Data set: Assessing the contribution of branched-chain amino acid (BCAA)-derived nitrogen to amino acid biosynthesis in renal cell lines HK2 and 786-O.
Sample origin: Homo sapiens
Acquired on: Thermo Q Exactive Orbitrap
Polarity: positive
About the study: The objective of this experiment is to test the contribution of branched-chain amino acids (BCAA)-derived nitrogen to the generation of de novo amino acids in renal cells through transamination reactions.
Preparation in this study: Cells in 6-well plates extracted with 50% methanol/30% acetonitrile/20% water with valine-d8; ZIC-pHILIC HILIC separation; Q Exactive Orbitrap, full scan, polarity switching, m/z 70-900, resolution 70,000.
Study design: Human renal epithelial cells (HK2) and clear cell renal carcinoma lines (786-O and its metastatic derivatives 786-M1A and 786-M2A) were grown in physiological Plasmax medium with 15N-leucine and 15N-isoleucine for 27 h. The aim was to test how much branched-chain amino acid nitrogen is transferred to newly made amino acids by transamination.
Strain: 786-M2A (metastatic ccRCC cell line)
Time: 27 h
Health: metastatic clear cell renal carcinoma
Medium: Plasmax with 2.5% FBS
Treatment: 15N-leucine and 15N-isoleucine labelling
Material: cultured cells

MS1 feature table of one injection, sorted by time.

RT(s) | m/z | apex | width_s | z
158 | 340.356 | 4.7e5 | 5 | -
158 | 259.103 | 4.6e5 | 5 | -
158 | 170.117 | 4.5e5 | 6 | -
158 | 284.133 | 4.4e5 | 6 | -
158 | 228.123 | 4.2e5 | 5 | -
158 | 297.080 | 4.0e5 | 4 | -
158 | 181.107 | 4.0e5 | 5 | -
158 | 334.294 | 3.9e5 | 6 | -
158 | 273.094 | 3.8e5 | 5 | -
158 | 198.112 | 3.8e5 | 6 | -
158 | 297.154 | 3.8e5 | 5 | -
158 | 328.159 | 3.7e5 | 5 | -
158 | 144.065 | 3.5e5 | 6 | -
158 | 147.076 | 3.5e5 | 5 | -
158 | 210.079 | 3.5e5 | 4 | -
158 | 191.091 | 3.5e5 | 10 | -
158 | 217.154 | 3.3e5 | 6 | -
158 | 116.053 | 3.2e5 | 5 | -
158 | 163.096 | 2.9e5 | 6 | -
158 | 281.085 | 2.8e5 | 5 | -
158 | 131.016 | 2.8e5 | 5 | -
158 | 226.123 | 2.8e5 | 6 | -
158 | 186.094 | 2.7e5 | 5 | -
158 | 241.203 | 2.6e5 | 6 | -
158 | 188.066 | 2.6e5 | 6 | -
158 | 140.070 | 2.5e5 | 6 | -
158 | 154.086 | 2.4e5 | 5 | -
158 | 398.201 | 2.4e5 | 5 | -
158 | 277.094 | 2.4e5 | 7 | -
158 | 189.123 | 2.2e5 | 5 | -
158 | 102.037 | 2.2e5 | 4 | -
158 | 258.169 | 2.2e5 | 5 | -
158 | 257.099 | 1.9e5 | 5 | -
158 | 188.128 | 1.9e5 | 5 | -
158 | 267.107 | 1.9e5 | 5 | -
158 | 484.323 | 1.8e5 | 5 | -
158 | 208.118 | 1.7e5 | 15 | -
158 | 225.123 | 1.7e5 | 11 | -
158 | 416.212 | 1.7e5 | 6 | -
158 | 223.117 | 1.6e5 | 6 | -
158 | 100.080 | 1.6e5 | 5 | -
158 | 166.086 | 1.5e5 | 10 | -
158 | 144.138 | 1.4e5 | 10 | -
158 | 227.102 | 1.3e5 | 76 | -
158 | 483.407 | 1.3e5 | 47 | -
158 | 112.075 | 1.2e5 | 7 | -
158 | 200.128 | 1.2e5 | 7 | -
158 | 272.185 | 1.1e5 | 9 | -
159 | 213.073 | 1.1e6 | 6 | -
159 | 231.083 | 5.7e5 | 7 | -
159 | 226.128 | 5.4e5 | 6 | -
159 | 231.072 | 4.3e5 | 9 | -
159 | 139.050 | 3.2e5 | 7 | -
159 | 240.107 | 2.9e5 | 6 | -
159 | 121.039 | 2.7e5 | 6 | -
159 | 245.063 | 2.7e5 | 5 | -
159 | 214.082 | 2.6e5 | 6 | -
159 | 304.211 | 2.3e5 | 18 | -
159 | 302.195 | 2.1e5 | 6 | -
159 | 245.099 | 2.1e5 | 6 | -
159 | 380.255 | 2.0e5 | 6 | -
159 | 142.086 | 1.9e5 | 45 | -
159 | 97.039 | 1.8e5 | 45 | -
159 | 286.310 | 1.6e5 | 11 | -
159 | 100.021 | 1.6e5 | 5 | -
159 | 233.149 | 1.3e5 | 14 | -
159 | 98.096 | 9.6e4 | 18 | -
159 | 305.146 | 8.6e4 | 27 | -
160 | 203.139 | 5.5e5 | 10 | -
160 | 168.065 | 4.8e5 | 7 | -
160 | 172.096 | 3.8e5 | 50 | -
160 | 150.055 | 3.5e5 | 7 | -
160 | 269.052 | 3.4e5 | 6 | -
160 | 250.093 | 3.2e5 | 6 | -
160 | 440.147 | 1.7e5 | 5 | -
160 | 253.054 | 1.6e5 | 5 | -
160 | 156.102 | 1.4e5 | 20 | -
160 | 126.066 | 1.3e5 | 8 | -
160 | 153.102 | 1.2e5 | 5 | -
160 | 160.096 | 1.2e5 | 35 | -
160 | 188.091 | 9.2e4 | 7 | -
162 | 216.066 | 5.1e5 | 30 | -
162 | 86.060 | 5.1e5 | 49 | -
162 | 250.050 | 2.9e5 | 41 | -
162 | 335.024 | 1.9e5 | 10 | -
162 | 187.096 | 1.8e5 | 8 | -
162 | 261.159 | 1.4e5 | 9 | -
162 | 85.027 | 1.0e5 | 6 | -
162 | 193.094 | 1.0e5 | 11 | -
163 | 275.103 | 9.6e4 | 36 | -
164 | 164.066 | 1.2e5 | 64 | -
165 | 203.088 | 1.5e5 | 6 | -
165 | 252.108 | 1.3e5 | 6 | -
165 | 88.050 | 1.2e5 | 23 | -
165 | 90.054 | 1.2e5 | 15 | -
165 | 103.086 | 9.3e4 | 14 | -
167 | 146.165 | 1.1e6 | 47 | -
167 | 86.096 | 1.5e5 | 16 | -
167 | 91.053 | 1.1e5 | 23 | -
167 | 237.195 | 1.1e5 | 6 | -
168 | 81.044 | 2.8e5 | 134 | -
168 | 128.070 | 1.5e5 | 51 | -
168 | 254.993 | 1.1e5 | 44 | -
168 | 213.184 | 9.0e4 | 6 | -
168 | 315.157 | 8.7e4 | 8 | -
169 | 98.984 | 6.5e5 | 31 | -
169 | 157.170 | 5.8e5 | 215 | 1
169 | 150.112 | 4.8e5 | 21 | -
169 | 220.204 | 1.7e5 | 17 | -
169 | 90.055 | 1.6e5 | 8 | -
169 | 223.125 | 1.4e5 | 15 | -
169 | 402.356 | 1.0e5 | 9 | -
170 | 220.135 | 2.1e5 | 14 | -
170 | 220.075 | 1.4e5 | 9 | -
170 | 159.062 | 1.3e5 | 8 | -
172 | 134.027 | 9.2e5 | 17 | -
172 | 258.073 | 5.3e5 | 15 | -
172 | 246.114 | 3.7e5 | 14 | -
172 | 346.073 | 2.3e5 | 17 | -
172 | 97.991 | 2.1e5 | 203 | -
172 | 304.073 | 2.0e5 | 17 | -
172 | 139.050 | 1.5e5 | 38 | -
172 | 323.180 | 1.5e5 | 13 | -
172 | 129.138 | 1.4e5 | 42 | -
172 | 147.168 | 1.2e5 | 14 | -
173 | 324.091 | 8.6e5 | 17 | 1
173 | 184.096 | 8.4e5 | 17 | -
173 | 309.325 | 8.2e5 | 22 | -
173 | 461.209 | 4.0e5 | 12 | -
173 | 453.186 | 3.8e5 | 15 | -
173 | 99.055 | 2.4e5 | 271 | -
173 | 173.080 | 2.1e5 | 22 | -
173 | 95.060 | 1.4e5 | 18 | -
173 | 98.023 | 1.2e5 | 12 | -
173 | 333.188 | 1.0e5 | 10 | -
173 | 370.045 | 1.0e5 | 15 | -
173 | 462.145 | 9.7e4 | 36 | -
174 | 221.115 | 4.2e5 | 15 | -
174 | 264.081 | 3.5e5 | 15 | -
174 | 233.151 | 3.5e5 | 10 | -
174 | 323.094 | 2.3e5 | 18 | -
174 | 253.179 | 2.1e5 | 154 | -
174 | 85.027 | 1.8e5 | 8 | -
174 | 101.115 | 1.1e5 | 42 | -
174 | 245.117 | 9.9e4 | 14 | -
175 | 220.086 | 3.4e5 | 13 | -
175 | 235.080 | 2.2e5 | 40 | -
175 | 171.076 | 1.7e5 | 23 | -
175 | 220.144 | 1.5e5 | 10 | -
175 | 243.096 | 8.7e4 | 23 | -
175 | 91.053 | 8.5e4 | 8 | -
177 | 90.055 | 2.7e5 | 12 | -
177 | 310.329 | 1.7e5 | 23 | -
177 | 247.144 | 1.5e5 | 12 | -
177 | 302.283 | 1.0e5 | 18 | -
177 | 232.252 | 9.9e4 | 7 | -
178 | 305.123 | 1.1e6 | 17 | 1
178 | 232.190 | 3.3e5 | 14 | -
178 | 274.164 | 2.9e5 | 14 | -
178 | 132.065 | 2.8e5 | 21 | -
178 | 220.081 | 1.7e5 | 9 | -
178 | 112.120 | 1.3e5 | 42 | -
178 | 200.200 | 1.1e5 | 41 | -
178 | 129.077 | 9.1e4 | 32 | -
179 | 236.072 | 1.3e5 | 39 | -
181 | 246.098 | 1.3e5 | 17 | -
181 | 230.138 | 1.2e5 | 16 | -
181 | 220.092 | 1.0e5 | 13 | -
181 | 182.056 | 9.9e4 | 13 | -
182 | 182.102 | 3.9e5 | 18 | -
182 | 346.031 | 2.6e5 | 89 | -
182 | 220.169 | 1.3e5 | 41 | -
182 | 199.090 | 1.0e5 | 12 | -
182 | 145.097 | 8.5e4 | 30 | -
183 | 348.325 | 1.5e5 | 25 | 1
185 | 245.095 | 9.1e5 | 17 | -
185 | 276.180 | 5.4e5 | 13 | 1
185 | 122.081 | 1.1e5 | 27 | -
185 | 316.187 | 9.4e4 | 24 | -
186 | 198.087 | 9.5e5 | 18 | -
186 | 98.984 | 5.7e5 | 6 | -
186 | 165.075 | 4.2e5 | 17 | -
186 | 187.057 | 3.6e5 | 18 | -
186 | 309.202 | 2.8e5 | 41 | -
186 | 267.077 | 2.5e5 | 17 | -
186 | 277.198 | 1.2e5 | 26 | -
186 | 200.091 | 1.1e5 | 19 | -
187 | 269.100 | 7.9e5 | 13 | 1
187 | 144.065 | 1.7e5 | 22 | -
187 | 172.133 | 1.7e5 | 23 | -
187 | 144.927 | 1.1e5 | 26 | -
189 | 146.081 | 1.4e5 | 25 | -
189 | 250.987 | 1.1e5 | 86 | -
189 | 212.087 | 8.8e4 | 8 | -
190 | 281.294 | 7.2e5 | 29 | 1
190 | 234.917 | 3.9e5 | 54 | -
190 | 358.367 | 1.4e5 | 23 | -
190 | 350.986 | 9.0e4 | 22 | -
190 | 254.172 | 8.6e4 | 21 | -
191 | 176.091 | 1.6e5 | 46 | -
191 | 112.050 | 1.5e5 | 17 | -
191 | 584.471 | 8.7e4 | 83 | -
194 | 274.909 | 1.9e5 | 32 | -
195 | 114.055 | 4.5e5 | 8 | -
195 | 162.076 | 2.6e5 | 22 | -
195 | 169.033 | 2.1e5 | 9 | -
195 | 180.044 | 1.7e5 | 42 | -
195 | 86.096 | 1.5e5 | 18 | -
195 | 212.084 | 1.1e5 | 36 | -
195 | 202.921 | 1.1e5 | 27 | -
195 | 120.065 | 1.0e5 | 19 | -
196 | 98.984 | 5.9e5 | 9 | -
196 | 345.086 | 3.4e5 | 19 | 1
196 | 115.052 | 1.3e5 | 5 | -
198 | 115.063 | 2.5e5 | 5 | -
198 | 226.068 | 9.9e4 | 9 | -
198 | 318.899 | 8.6e4 | 28 | -
199 | 260.148 | 3.5e5 | 15 | -
199 | 218.110 | 1.1e5 | 19 | -
200 | 114.055 | 6.8e5 | 19 | -
200 | 137.058 | 4.2e5 | 11 | -
200 | 141.065 | 3.1e5 | 20 | -
200 | 138.055 | 1.3e5 | 17 | -
201 | 96.044 | 2.0e5 | 10 | -
201 | 115.052 | 1.7e5 | 6 | -
203 | 114.061 | 8.4e5 | 9 | -
203 | 114.077 | 5.1e5 | 9 | -
203 | 85.027 | 1.5e5 | 17 | -
203 | 250.118 | 1.0e5 | 9 | -
203 | 261.242 | 9.1e4 | 27 | -
204 | 86.071 | 3.6e5 | 10 | -
204 | 114.074 | 3.6e5 | 14 | -
204 | 219.136 | 2.1e5 | 10 | -
204 | 152.128 | 2.0e5 | 161 | -
204 | 126.066 | 1.9e5 | 14 | -
204 | 333.176 | 1.6e5 | 9 | -
204 | 123.040 | 1.1e5 | 82 | -
205 | 84.044 | 1.1e6 | 11 | -
205 | 352.197 | 4.1e5 | 17 | 1
205 | 155.092 | 2.5e5 | 14 | -
205 | 468.388 | 2.1e5 | 136 | -
206 | 139.018 | 5.0e5 | 208 | -
206 | 228.122 | 3.9e5 | 11 | -
206 | 289.046 | 1.5e5 | 13 | -
206 | 218.172 | 1.4e5 | 10 | -
206 | 219.012 | 1.2e5 | 10 | -
206 | 199.180 | 1.1e5 | 87 | -
208 | 177.074 | 7.5e5 | 17 | -
208 | 98.984 | 6.8e5 | 10 | -
208 | 229.154 | 5.1e5 | 17 | 1
208 | 220.142 | 4.4e5 | 14 | -
208 | 218.129 | 2.9e5 | 17 | -
208 | 440.065 | 2.6e5 | 13 | -
208 | 442.063 | 2.6e5 | 14 | -
208 | 242.157 | 2.5e5 | 181 | -
208 | 217.014 | 2.4e5 | 11 | -
208 | 168.946 | 2.0e5 | 53 | -
208 | 86.096 | 2.0e5 | 6 | -
208 | 147.114 | 1.4e5 | 11 | -
208 | 137.045 | 1.3e5 | 11 | -
208 | 79.021 | 1.2e5 | 10 | -
208 | 158.030 | 1.2e5 | 11 | -
208 | 444.060 | 1.1e5 | 8 | -
208 | 218.102 | 9.4e4 | 9 | -
208 | 206.146 | 8.8e4 | 68 | -
209 | 152.022 | 4.1e5 | 15 | -
209 | 114.100 | 2.3e5 | 14 | -
209 | 228.268 | 1.5e5 | 42 | -
210 | 220.182 | 2.2e5 | 155 | -
210 | 114.127 | 9.0e4 | 6 | -
212 | 114.057 | 2.6e5 | 18 | -
212 | 302.131 | 1.7e5 | 10 | -
212 | 144.138 | 1.4e5 | 18 | -
212 | 611.183 | 1.4e5 | 44 | -
212 | 307.142 | 1.2e5 | 19 | -
212 | 137.068 | 1.1e5 | 9 | -
212 | 85.027 | 8.6e4 | 13 | -
213 | 114.079 | 3.7e5 | 10 | -
213 | 147.983 | 2.1e5 | 191 | -
213 | 158.117 | 1.4e5 | 22 | -
213 | 114.082 | 1.2e5 | 8 | -
213 | 166.072 | 1.1e5 | 14 | -
213 | 208.063 | 1.0e5 | 9 | -
214 | 325.153 | 4.3e5 | 22 | 1
214 | 128.107 | 1.8e5 | 49 | -
214 | 159.065 | 1.3e5 | 9 | -
214 | 300.289 | 1.2e5 | 13 | -
214 | 302.305 | 1.1e5 | 8 | -
215 | 392.286 | 1.5e5 | 62 | -
217 | 100.112 | 1.1e6 | 48 | -
217 | 111.117 | 1.0e6 | 9 | -
217 | 276.180 | 5.2e5 | 19 | 1
217 | 118.050 | 4.8e5 | 19 | -
217 | 166.078 | 3.8e5 | 8 | -
217 | 166.093 | 3.7e5 | 11 | -
217 | 320.294 | 3.7e5 | 34 | 1
217 | 166.092 | 2.7e5 | 14 | -
217 | 86.096 | 2.6e5 | 8 | -
217 | 158.092 | 2.4e5 | 14 | -
217 | 142.086 | 2.1e5 | 37 | -
217 | 237.086 | 2.0e5 | 13 | -
217 | 166.064 | 1.9e5 | 12 | -
217 | 166.143 | 1.5e5 | 12 | -
217 | 76.039 | 1.5e5 | 18 | -
217 | 104.107 | 1.4e5 | 11 | -
217 | 160.096 | 1.3e5 | 25 | -
217 | 120.085 | 1.2e5 | 13 | -
217 | 174.050 | 9.9e4 | 12 | -
218 | 118.065 | 5.6e5 | 12 | -
218 | 149.059 | 3.5e5 | 13 | -
218 | 131.049 | 3.4e5 | 6 | -
218 | 144.080 | 3.3e5 | 11 | -
218 | 137.081 | 2.4e5 | 13 | -
218 | 540.445 | 1.4e5 | 12 | -
218 | 263.109 | 1.3e5 | 8 | -
218 | 246.133 | 1.2e5 | 24 | -
218 | 258.080 | 1.2e5 | 12 | -
218 | 162.013 | 1.1e5 | 14 | -
218 | 342.201 | 9.9e4 | 23 | -
218 | 119.070 | 9.8e4 | 9 | -
218 | 184.117 | 9.8e4 | 12 | -
218 | 115.075 | 9.2e4 | 14 | -
218 | 129.127 | 8.9e4 | 23 | -
219 | 207.112 | 9.3e5 | 12 | 1
219 | 210.050 | 4.9e5 | 14 | -
219 | 190.086 | 3.8e5 | 11 | -
219 | 227.138 | 3.5e5 | 30 | -
219 | 250.042 | 2.7e5 | 18 | -
219 | 107.049 | 2.5e5 | 12 | -
219 | 167.083 | 2.1e5 | 12 | -
219 | 492.086 | 2.0e5 | 9 | -
219 | 212.084 | 1.6e5 | 23 | -
219 | 494.083 | 1.5e5 | 11 | -
219 | 404.217 | 1.4e5 | 12 | -
219 | 212.086 | 1.3e5 | 26 | -
219 | 397.110 | 1.2e5 | 9 | -
219 | 121.078 | 1.1e5 | 12 | -
219 | 395.355 | 1.1e5 | 7 | -
219 | 235.169 | 8.9e4 | 17 | -
221 | 216.066 | 5.8e5 | 25 | -
221 | 253.263 | 1.6e5 | 23 | -
221 | 316.013 | 1.6e5 | 18 | -
221 | 298.166 | 1.5e5 | 9 | -
221 | 421.137 | 1.1e5 | 14 | -
221 | 91.054 | 1.1e5 | 25 | -
221 | 173.066 | 1.0e5 | 13 | -
221 | 139.050 | 9.9e4 | 10 | -
221 | 127.111 | 9.2e4 | 29 | -
221 | 253.129 | 9.1e4 | 9 | -
222 | 228.097 | 5.3e5 | 20 | -
222 | 281.139 | 3.0e5 | 9 | -
222 | 303.121 | 1.9e5 | 7 | -
222 | 166.066 | 1.7e5 | 7 | -
222 | 315.157 | 1.3e5 | 21 | -
222 | 213.094 | 1.2e5 | 26 | -
222 | 195.048 | 9.9e4 | 13 | -
222 | 212.127 | 8.6e4 | 30 | -
222 | 120.067 | 8.6e4 | 9 | -
223 | 275.103 | 1.3e5 | 21 | -
223 | 280.143 | 9.1e4 | 7 | -
225 | 600.466 | 9.3e4 | 36 | -
226 | 159.062 | 6.0e5 | 18 | -
226 | 215.077 | 1.2e5 | 14 | -
227 | 139.098 | 4.4e5 | 14 | -
228 | 111.117 | 1.1e6 | 33 | -
228 | 112.112 | 6.1e5 | 13 | -
228 | 146.081 | 1.1e5 | 15 | -
228 | 187.999 | 1.1e5 | 33 | -
228 | 236.149 | 8.7e4 | 37 | -
230 | 283.164 | 1.1e5 | 27 | -
230 | 195.995 | 9.5e4 | 15 | -
231 | 171.076 | 2.9e5 | 17 | -
231 | 198.087 | 2.4e5 | 19 | -
231 | 219.097 | 2.2e5 | 14 | -
231 | 190.049 | 1.4e5 | 45 | -
232 | 136.075 | 9.1e5 | 14 | -
232 | 98.984 | 6.5e5 | 36 | -
232 | 131.047 | 1.5e5 | 13 | -
234 | 137.045 | 1.6e5 | 12 | -
234 | 159.027 | 1.5e5 | 14 | -
234 | 156.102 | 8.5e4 | 39 | -
235 | 201.123 | 1.3e5 | 33 | -
235 | 122.081 | 1.1e5 | 34 | -
235 | 274.909 | 9.9e4 | 22 | -
236 | 187.107 | 2.4e5 | 26 | -
236 | 148.096 | 1.5e5 | 23 | -
237 | 309.203 | 2.9e5 | 21 | 1
240 | 350.986 | 1.4e5 | 15 | -
241 | 348.989 | 1.3e5 | 11 | -
243 | 102.066 | 4.5e5 | 10 | -
243 | 133.105 | 3.7e5 | 4 | -
243 | 121.072 | 3.5e5 | 8 | -
244 | 112.050 | 1.2e6 | 18 | -
244 | 86.096 | 9.0e5 | 6 | -
244 | 250.079 | 3.8e5 | 14 | -
244 | 405.198 | 3.2e5 | 40 | 1
244 | 113.047 | 1.3e5 | 11 | -
244 | 316.187 | 1.0e5 | 28 | -
244 | 85.027 | 1.0e5 | 9 | -
244 | 259.078 | 9.9e4 | 20 | -
